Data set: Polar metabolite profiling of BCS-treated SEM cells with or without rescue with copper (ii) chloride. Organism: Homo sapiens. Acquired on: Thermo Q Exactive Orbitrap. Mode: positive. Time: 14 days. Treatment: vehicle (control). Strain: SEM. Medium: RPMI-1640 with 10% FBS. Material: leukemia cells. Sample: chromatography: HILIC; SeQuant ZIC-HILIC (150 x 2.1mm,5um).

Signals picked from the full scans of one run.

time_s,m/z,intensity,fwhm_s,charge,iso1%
451,456.161,1.6e5,9,-,-
451,325.063,1.2e5,19,-,-
451,200.165,1.0e5,55,-,-
451,198.185,9.5e4,49,-,-
451,126.091,6.8e4,15,-,-
452,150.076,4.3e5,16,-,-
452,189.123,3.3e5,16,-,-
452,285.107,1.8e5,22,-,-
452,378.131,1.8e5,7,-,-
452,347.096,1.6e5,15,-,-
452,217.028,1.3e5,13,-,-
452,434.333,9.7e4,49,-,-
452,465.155,9.3e4,7,-,-
452,219.174,7.5e4,48,-,-
452,216.972,6.0e4,9,-,-
454,132.065,2.7e5,25,-,-
454,118.065,2.1e5,16,-,-
454,440.942,1.8e5,48,-,-
454,91.054,1.2e5,18,-,-
454,155.071,1.2e5,15,-,-
454,183.078,1.2e5,9,-,-
454,251.000,1.0e5,55,-,-
454,396.197,8.3e4,56,-,-
454,228.232,7.9e4,51,-,-
454,139.988,7.3e4,34,-,-
454,102.091,6.5e4,33,-,-
454,329.152,6.0e4,13,-,-
455,119.049,7.5e5,13,1,10
455,144.096,5.3e5,13,-,-
455,129.092,2.6e5,13,-,-
455,257.090,1.6e5,10,-,-
455,168.138,1.2e5,65,-,-
455,126.073,1.2e5,12,-,-
455,188.092,1.0e5,33,-,-
455,158.117,9.1e4,39,-,-
455,114.072,7.7e4,10,-,-
455,243.097,7.4e4,19,-,-
457,219.097,7.4e5,21,1,10
457,153.066,4.6e5,12,-,-
457,141.066,4.2e5,19,-,-
